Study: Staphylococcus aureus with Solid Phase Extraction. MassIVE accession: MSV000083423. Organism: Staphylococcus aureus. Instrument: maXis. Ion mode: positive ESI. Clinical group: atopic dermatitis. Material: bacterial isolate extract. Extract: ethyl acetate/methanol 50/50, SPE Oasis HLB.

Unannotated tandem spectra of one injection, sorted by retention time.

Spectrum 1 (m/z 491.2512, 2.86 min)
strong (>30%): 245.1276 491.2441
medium (5-30%): 136.0764 148.0724 181.0651 185.1698 200.1392 214.1162 219.1623 246.1347 249.1138 264.1416 264.9112 266.1293 267.1028 269.1214 343.2280 344.1609 375.1445 429.1811 431.9477 443.9915 459.1992 488.2017
weak (<5%): 214.9299 273.9184 451.8531

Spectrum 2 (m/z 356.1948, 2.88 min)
strong (>30%): 356.1965
medium (5-30%): 133.9661 166.2140 298.1493 318.1818 319.0219 340.2206

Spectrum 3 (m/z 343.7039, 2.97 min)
strong (>30%): 229.1554
medium (5-30%): 169.1071 197.1030 214.1311 230.1587 278.1576 311.1825
weak (<5%): 86.0995 112.0875 157.1038 164.1076 180.0796 183.1584 215.1407 217.1333 231.1599 250.1419 253.1347 274.1501 310.1995

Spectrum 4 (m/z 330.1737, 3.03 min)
strong (>30%): 102.0556 118.0881 120.0823 169.1005 183.1132 217.1303 298.1511 316.1702
medium (5-30%): 85.0362 113.9533 123.0443 141.1070 199.1261 203.0324 217.0770 218.9517 227.1090 229.1125 245.1422 270.1600 271.1409 271.1687 299.1622 307.9241 310.0995 317.1837 326.1537

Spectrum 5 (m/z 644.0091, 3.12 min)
strong (>30%): 244.1350 358.9731 428.2238 644.0080
medium (5-30%): 115.0850 196.1158 198.1299 199.0724 212.1373 226.1206 234.1142 235.1169 267.1204 278.1513 291.0079 323.1827 328.1503 339.2205 342.1809 346.1422 386.2313 412.2159 428.1832 467.2419 525.2595 594.2516 641.4186 642.3939

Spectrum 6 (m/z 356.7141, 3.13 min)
strong (>30%): 229.1591
medium (5-30%): 91.0545 112.0832 123.1172 133.0617 171.1497 181.0949 195.1369 197.1048 202.1123 216.1014 216.1214 230.1622 235.0817 240.1461 247.1262 250.1523 278.1694 291.1561 292.0754 292.1795 295.1859 320.1346 320.1582 338.1471 338.1827 350.2411 355.1370

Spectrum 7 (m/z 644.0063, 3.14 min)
strong (>30%): 266.1273 428.2167 644.0041
medium (5-30%): 171.1131 191.0769 199.0991 226.1249 229.1619 233.1072 235.1192 253.1929 278.1481 296.1659 323.1474 323.2263 339.1725 339.2035 340.1981 367.2536 394.1967 406.2305 411.1592 411.1842 429.2110 430.2327 471.1794 510.1236 641.3619

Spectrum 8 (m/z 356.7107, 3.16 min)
strong (>30%): 229.1548
medium (5-30%): 111.0686 141.1035 159.0695 195.1484 198.1246 212.1671 216.1188 217.1318 223.1227 230.1603 240.1472 241.1511 241.1680 250.1682 255.1445 266.1177 291.1656 293.1753 297.1305 299.1371 300.1700 320.1725 320.1920 324.2182 337.2062 339.1444 339.2049

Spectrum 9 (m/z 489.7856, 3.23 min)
strong (>30%): 229.1542 326.2086 327.2073
medium (5-30%): 165.0840 167.0912 173.1235 184.1174 199.1279 201.1140 203.1250 226.1173 227.1261 230.1509 243.1090 280.1312 296.2070 309.1267 314.1633 323.1103 326.1369 329.2018 340.1583 341.1672 348.1749 357.2107 395.2251 408.2209 453.2446

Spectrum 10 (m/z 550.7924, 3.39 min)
strong (>30%): 230.1148
medium (5-30%): 113.9419 115.9597 116.0752 133.0539 175.9909 183.1233 213.0919 217.1313 231.1165 232.1344 235.1435 245.1273 247.1274 252.1387 263.1471 299.9288 321.2490 321.9193 333.1512 337.2250 365.2190 366.2281 371.8547 376.1776 390.2056 480.7381 497.2722

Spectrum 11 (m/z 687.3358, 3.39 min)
strong (>30%): 229.1525 230.1595
medium (5-30%): 145.0975 153.1030 167.0785 177.0730 183.0903 183.1452 211.0760 217.0782 245.1157 280.1292 288.1112 314.1619 340.1913 343.2042 394.2327 399.2372 428.7121 440.2508 441.2539 470.1409 527.2356 566.2973 620.2744 623.3415 685.3226 685.3519

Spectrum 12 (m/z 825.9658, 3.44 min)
strong (>30%): 825.9659
medium (5-30%): 104.0595 237.9745 247.9381 258.8428 299.9250 339.1243 339.9079 340.9258 341.1896 341.9312 353.9127 355.9077 365.4342 429.8750 431.2265 471.9406 483.1893 491.9442 543.9703 544.3237 565.7352 565.9399 581.9313 676.3491 693.9755 738.4135 823.4742

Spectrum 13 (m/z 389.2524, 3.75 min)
strong (>30%): 389.2485
medium (5-30%): 147.0932 225.0383 252.1700 302.2395 302.8734 387.2259
weak (<5%): 229.1556

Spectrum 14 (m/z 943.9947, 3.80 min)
strong (>30%): 943.9891
medium (5-30%): 233.1210 257.0085 271.9896 413.0188 470.9118 535.2253 696.7008 782.3863 853.0409 872.3481 899.4606
weak (<5%): 229.1519 311.0151 328.1663 410.9406 426.8539 432.8242 501.7476 509.3135 570.1354 577.2307 584.3093 620.3269 633.1830 821.5222 864.3781 901.9996

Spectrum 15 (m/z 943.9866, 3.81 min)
strong (>30%): 943.9904
medium (5-30%): 208.0816 237.0942 302.1567 321.0716 441.2613 460.1289 543.2942 573.2198 583.3231 637.9247 814.2602 842.4467 855.4640 901.9813
weak (<5%): 217.1365 399.0907 440.2436 498.6571 555.2632 555.3341 563.6069 593.6530 659.0593 808.9681 822.3591 841.4632 922.0167

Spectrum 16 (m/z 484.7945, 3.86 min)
strong (>30%): 132.1022 279.1747 397.2441 473.2731
medium (5-30%): 86.0970 121.0862 153.1031 169.1342 170.1335 197.1298 199.1050 296.2035 297.1920 298.1771 298.2073 308.1610 314.1796 342.1775 345.7216 376.2211 395.2323 395.2650 398.2444 419.2466 459.9558 468.3183 474.2841 478.3034

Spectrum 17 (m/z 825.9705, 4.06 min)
strong (>30%): 825.9673
medium (5-30%): 236.9540 246.8930 259.9535 263.9035 264.8865 268.8777 293.1695 297.9410 321.9535 324.1916 347.0529 392.1665 410.0470 469.9099 487.9371 581.9406 677.9856 693.0307 693.9213 694.9236 695.9343 711.9655 738.1287 747.0029 765.3677 806.9987 822.0018

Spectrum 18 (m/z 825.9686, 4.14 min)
strong (>30%): 825.9683
medium (5-30%): 199.0796 243.8977 245.8998 252.9340 287.9798 293.1045 295.9132 319.9474 321.9328 337.8929 352.9853 357.8678 359.9028 361.2078 431.1299 449.9069 461.9495 465.9978 469.9099 477.2858 581.9576 582.9255 583.9329 620.3362 645.3585 693.9365 718.8173

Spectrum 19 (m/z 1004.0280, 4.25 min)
strong (>30%): 943.9886
medium (5-30%): 277.8586 297.1456 337.2146 454.7911 455.9180 612.6892 620.2758 795.7100 813.3549 828.3404 830.5415 852.8241 898.0162 944.9421 944.9912 945.9485 989.5248
weak (<5%): 143.0721 442.6744 461.4780 671.2321 865.9190 926.6493 943.7690 943.8927 946.0057 949.5536

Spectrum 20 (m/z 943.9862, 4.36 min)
strong (>30%): 943.9897
medium (5-30%): 165.0606 199.0956 206.9900 290.1744 303.0381 344.1789 363.9609 443.1743 468.7898 473.2821 510.7729 866.0187 899.9680 902.0380 916.7123
weak (<5%): 185.9082 248.9263 384.9965 421.1573 512.5536 540.6180 645.2687 658.8167 821.5791 888.9787 903.6259 921.2197

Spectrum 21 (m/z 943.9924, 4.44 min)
strong (>30%): 943.9972
medium (5-30%): 341.1635 357.1829 379.7570 409.0093 480.4858 528.0349 566.9906 828.8055 908.3091 929.9792
weak (<5%): 249.2972 406.9360 516.6984 784.7451 800.3137 800.4650 864.0944

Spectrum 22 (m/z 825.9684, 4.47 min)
strong (>30%): 693.9374 825.9626
medium (5-30%): 207.1276 213.1151 245.8897 253.9089 263.9079 287.9016 330.9500 331.2022 338.8884 338.9372 374.9562 377.8823 458.8792 469.9213 470.8985 504.9475 581.9321 583.9288 657.9351 675.9423 695.9286 699.4254 767.0558 777.2260 798.3718 822.0256

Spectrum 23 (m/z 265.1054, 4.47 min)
strong (>30%): 265.1034
medium (5-30%): 109.1031 188.8328
weak (<5%): 117.0595 205.2429 214.0913 250.0517

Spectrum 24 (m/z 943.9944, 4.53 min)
strong (>30%): 943.9822
medium (5-30%): 193.7796 205.1063 317.0006 320.9004 371.2375 465.2607 480.4667 523.0521 565.9702 599.9772 674.9405
weak (<5%): 251.8514 363.2784 768.9266 891.6084

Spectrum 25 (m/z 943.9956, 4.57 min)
strong (>30%): 943.9868
medium (5-30%): 155.0739 218.1154 433.9619 715.9564 834.9839 907.2555
weak (<5%): 279.1501 326.9997 419.1680 459.0186 482.9505 523.1120 586.5997 650.6470 662.1002 677.9742 719.9600 787.3779 880.0693 921.9149 942.2657

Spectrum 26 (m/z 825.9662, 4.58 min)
strong (>30%): 825.9645
medium (5-30%): 135.0052 245.8936 250.8954 256.9839 315.1604 332.9030 335.9169 357.9004 414.2027 543.9580 581.9227 693.9309 695.9396 728.4160
weak (<5%): 229.9216 275.9042 279.0562 315.9369 346.7551 448.9047 473.2670 583.9097 692.5488 693.9749 765.1295 768.3873 782.8892

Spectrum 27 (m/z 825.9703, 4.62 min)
strong (>30%): 825.9748
medium (5-30%): 169.9577 227.9118 227.9553 245.8930 247.8919 249.0127 249.8961 254.9131 268.8780 278.9354 284.9019 291.9388 297.9293 319.9445 321.8345 339.2215 358.9104 364.0841 519.4287 539.0964 540.3006 563.9437 579.9352 675.9838 679.1947 714.0266 789.9876

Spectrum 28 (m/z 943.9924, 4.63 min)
strong (>30%): 943.9862
medium (5-30%): 311.1519 337.1552 558.7575 588.2862 686.0938
weak (<5%): 322.8543 345.1520 438.7635 496.8802 565.9552 566.9568 575.2905 592.0217 693.7424 883.3267 889.9341 925.4417

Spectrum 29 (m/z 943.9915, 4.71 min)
strong (>30%): 943.9981
medium (5-30%): 111.0782 121.1010 149.1309 159.1193 175.1469 195.9794 229.1919 247.1934 255.0822 258.2331 274.2282 290.0819 301.1417 313.1011 323.1031 335.2057 423.3634 424.3668 441.2294 441.3774 617.4013 618.4114 635.4206 652.1489 678.0065 797.4615 901.9863

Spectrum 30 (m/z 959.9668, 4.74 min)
strong (>30%): 958.0053 959.9717
medium (5-30%): 197.0771 206.7960 226.1163 249.1327 256.8718 266.8969 338.2673 339.3971 368.9722 406.3144 411.1663 478.9846 489.0252 502.3437 512.2703 556.6870 571.1188 603.2804 731.6583 766.9782 794.6298 868.6157 901.9946 905.8578 953.0197 958.3538
